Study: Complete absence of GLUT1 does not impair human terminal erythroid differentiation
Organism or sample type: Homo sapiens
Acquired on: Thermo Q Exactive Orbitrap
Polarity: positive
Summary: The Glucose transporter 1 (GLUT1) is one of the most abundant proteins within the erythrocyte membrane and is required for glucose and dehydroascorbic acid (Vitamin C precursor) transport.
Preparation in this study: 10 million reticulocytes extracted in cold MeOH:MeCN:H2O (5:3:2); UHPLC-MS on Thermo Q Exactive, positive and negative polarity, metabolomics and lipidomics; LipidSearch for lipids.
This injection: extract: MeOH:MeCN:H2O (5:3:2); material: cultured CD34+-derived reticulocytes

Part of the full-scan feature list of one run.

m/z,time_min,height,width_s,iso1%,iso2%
174.9533,1.83,4.6e4,11,-,-
251.1635,1.83,4.4e4,8,-,-
130.5217,1.83,4.2e4,9,-,-
100.9572,1.83,3.9e4,7,-,-
209.1148,1.83,3.0e4,2,-,-
344.0587,1.83,2.2e4,9,-,-
169.9772,1.83,2.2e4,10,-,-
116.9622,1.83,1.9e4,2,-,-
99.0446,1.83,1.8e4,2,-,-
96.5154,1.83,1.7e4,5,-,-
184.9854,1.84,3.2e5,8,-,-
73.0476,1.84,2.1e5,7,-,-
174.9566,1.84,2.0e5,8,-,-
109.5220,1.84,1.9e5,10,-,-
172.9562,1.84,1.9e5,9,-,-
199.1691,1.84,1.3e5,2,-,-
186.9808,1.84,1.2e5,8,-,-
143.9589,1.84,1.1e5,9,-,-
208.1305,1.84,1.0e5,2,-,-
202.1799,1.84,1.0e5,2,-,-
123.0806,1.84,9.4e4,7,-,-
111.5193,1.84,9.3e4,8,-,-
98.9618,1.84,9.2e4,8,-,-
176.9525,1.84,8.3e4,8,-,-
121.1014,1.84,7.4e4,11,-,-
153.0910,1.84,7.2e4,8,-,-
182.9617,1.84,7.1e4,14,-,-
139.1117,1.84,7.0e4,9,-,-
140.9956,1.84,6.9e4,7,-,-
345.2267,1.84,6.6e4,3,-,-
140.9912,1.84,5.9e4,8,-,-
227.1640,1.84,5.1e4,7,-,-
184.1695,1.84,4.2e4,2,-,-
239.1620,1.84,4.2e4,5,-,-
181.9880,1.84,4.1e4,7,-,-
159.9691,1.84,4.0e4,11,-,-
178.9492,1.84,3.8e4,8,-,-
142.9910,1.84,3.0e4,6,-,-
118.9676,1.84,3.0e4,7,-,-
135.9255,1.84,2.6e4,7,-,-
70.9922,1.84,2.5e4,7,-,-
213.9826,1.84,2.4e4,9,-,-
157.9939,1.84,2.1e4,3,-,-
178.1225,1.84,1.6e4,7,-,-
111.5222,1.85,2.8e5,8,-,-
113.0170,1.85,1.7e5,8,-,-
169.1222,1.85,1.4e5,2,-,-
240.0864,1.85,1.4e5,3,-,-
133.9302,1.85,9.9e4,8,-,-
184.0967,1.85,8.1e4,2,-,-
152.0706,1.85,4.8e4,8,-,-
461.1252,1.85,4.5e4,2,-,-
128.9630,1.85,3.7e4,7,-,-
140.9616,1.85,3.4e4,9,-,-
266.1723,1.85,2.8e4,2,-,-
135.9274,1.85,2.4e4,5,-,-
92.0375,1.85,2.0e4,2,-,-
91.5053,1.85,3.0e5,8,-,-
528.2366,1.85,2.1e5,1,-,-
315.2638,1.85,2.1e5,2,-,-
331.2086,1.85,1.8e5,2,-,-
247.0471,1.85,1.5e5,1,-,-
245.0468,1.85,1.3e5,1,-,-
112.5199,1.85,9.1e4,5,-,-
195.0986,1.85,8.2e4,2,-,-
69.9945,1.85,6.8e4,8,-,-
197.1172,1.85,6.2e4,6,-,-
91.0091,1.85,6.1e4,5,-,-
100.0144,1.85,6.1e4,7,-,-
212.2006,1.85,4.7e4,2,-,-
138.9800,1.85,4.6e4,8,-,-
79.9974,1.85,3.5e4,7,-,-
101.0118,1.85,2.6e4,5,-,-
119.9573,1.85,2.6e4,5,-,-
157.9884,1.85,2.0e4,4,-,-
156.0420,1.85,1.9e4,4,-,-
195.1378,1.86,2.5e5,2,15,-
522.3549,1.86,2.1e5,5,28,-
158.9860,1.86,2.1e5,7,-,-
257.2219,1.86,2.0e5,2,-,-
145.1222,1.86,1.9e5,2,-,-
166.0862,1.86,1.9e5,2,-,-
107.0707,1.86,1.6e5,2,-,-
223.9881,1.86,1.5e5,14,-,-
142.0511,1.86,1.3e5,2,-,-
165.9909,1.86,1.2e5,8,-,-
110.5221,1.86,1.1e5,7,-,-
253.1406,1.86,1.1e5,2,-,-
230.1749,1.86,1.1e5,2,-,-
207.0174,1.86,1.1e5,8,-,-
67.0551,1.86,1.0e5,3,-,-
181.0143,1.86,9.4e4,8,-,-
213.1484,1.86,9.4e4,2,-,-
89.0603,1.86,8.0e4,2,-,-
331.1283,1.86,7.9e4,2,-,-
217.1070,1.86,7.8e4,2,-,-
325.2479,1.86,7.0e4,2,-,-
84.0644,1.86,6.6e4,13,-,-
138.9952,1.86,6.3e4,11,-,-
178.9905,1.86,6.2e4,10,-,-
149.1324,1.86,6.2e4,11,-,-
153.9932,1.86,6.1e4,9,-,-
177.1272,1.86,5.7e4,2,-,-
183.0098,1.86,4.8e4,5,-,-
193.1222,1.86,4.3e4,11,-,-
207.0987,1.86,4.3e4,2,-,-
167.9863,1.86,4.2e4,8,-,-
227.1277,1.86,4.1e4,6,-,-
215.9834,1.86,3.6e4,8,-,-
160.9835,1.86,3.5e4,6,-,-
544.3371,1.86,3.3e4,5,-,-
125.9724,1.86,3.1e4,8,-,-
223.1326,1.86,3.0e4,9,-,-
209.1169,1.86,2.7e4,7,-,-
223.1690,1.86,2.7e4,15,-,-
124.9646,1.86,2.6e4,6,-,-
382.2708,1.86,2.6e4,10,-,-
142.9836,1.86,2.6e4,5,-,-
150.9957,1.86,2.5e4,2,-,-
124.9565,1.86,2.2e4,7,-,-
92.0070,1.86,2.0e4,4,-,-
397.2378,1.86,2.0e4,6,-,-
191.1067,1.86,1.9e4,4,-,-
307.1512,1.86,1.9e4,6,-,-
188.9783,1.86,1.8e4,4,-,-
140.9853,1.86,1.7e4,3,-,-
255.1124,1.87,1.4e5,1,-,-
196.0967,1.87,1.4e5,3,-,-
180.0654,1.87,1.4e5,2,-,-
207.1589,1.87,1.4e5,2,-,-
367.2087,1.87,1.3e5,2,19,-
261.0165,1.87,9.6e4,1,-,-
327.2162,1.87,8.9e4,2,-,-
162.0548,1.87,4.8e4,2,-,-
480.3441,1.87,4.4e4,3,-,-
195.9933,1.87,4.3e4,8,-,-
112.5184,1.87,4.3e4,9,-,-
209.0127,1.87,3.9e4,8,-,-
345.1442,1.87,2.7e4,2,-,-
97.0765,1.87,2.7e4,16,-,-
237.1093,1.87,2.5e4,5,-,-
221.1533,1.87,2.4e4,10,-,-
249.1481,1.87,2.1e4,10,-,-
131.5335,1.87,1.6e5,8,-,-
159.0651,1.87,1.6e5,1,-,-
528.1793,1.87,1.4e5,2,-,-
241.0679,1.87,1.2e5,1,-,-
353.1162,1.87,1.1e5,2,-,-
236.1126,1.87,9.8e4,1,-,-
167.1067,1.87,6.1e4,5,-,-
108.0232,1.87,4.9e4,11,-,-
213.1847,1.87,2.4e4,6,-,-
183.0780,1.88,2.1e5,1,-,-
343.2579,1.88,8.0e4,2,-,-
132.5312,1.88,6.4e4,8,-,-
149.0596,1.88,6.2e4,2,-,-
217.0810,1.88,6.0e4,2,-,-
99.0142,1.88,4.3e4,7,-,-
270.0630,1.88,3.4e4,2,-,-
357.0874,1.89,2.1e5,1,-,-
238.1774,1.89,1.7e5,2,-,-
195.1016,1.89,1.5e5,2,-,-
213.1121,1.89,1.4e5,2,-,-
341.1954,1.89,1.3e5,2,-,-
149.0960,1.89,1.2e5,2,-,-
285.1328,1.89,1.2e5,2,-,-
235.0938,1.89,1.1e5,2,-,-
267.1223,1.89,9.3e4,2,-,-
363.1772,1.89,7.8e4,2,-,-
181.1585,1.89,7.1e4,2,-,-
111.1172,1.89,2.1e4,2,-,-
183.1378,1.90,2.2e5,2,-,-
301.2845,1.90,2.0e5,1,-,-
198.1851,1.90,1.4e5,3,-,-
165.1273,1.90,1.2e5,2,-,-
147.1167,1.90,9.8e4,2,-,-
163.1480,1.90,6.2e4,3,-,-
195.1143,1.90,5.9e4,2,-,-
85.0655,1.90,5.6e4,2,-,-
157.1222,1.90,4.2e4,7,-,-
245.2219,1.90,4.0e4,2,-,-
108.5179,1.90,2.9e4,8,-,-
241.1796,1.90,2.4e4,9,-,-
303.0579,1.90,2.1e4,4,-,-
92.0375,1.90,1.9e4,4,-,-
101.0121,1.90,1.6e4,2,-,-
208.1694,1.90,1.4e5,2,-,-
145.1042,1.90,1.3e5,11,-,-
180.1745,1.90,1.3e5,2,-,-
318.2998,1.90,1.2e5,2,-,-
290.2685,1.90,9.0e4,2,-,-
316.1370,1.90,7.6e4,3,-,-
207.1239,1.90,7.3e4,2,-,-
400.7635,1.90,2.4e4,6,-,-
344.2885,1.90,2.1e4,7,-,-
687.2145,1.90,2.0e4,3,-,-
788.5456,1.90,1.6e4,9,-,-
233.1533,1.90,1.5e4,4,-,-
387.2735,1.91,2.0e5,2,-,-
151.1117,1.91,1.7e5,3,-,-
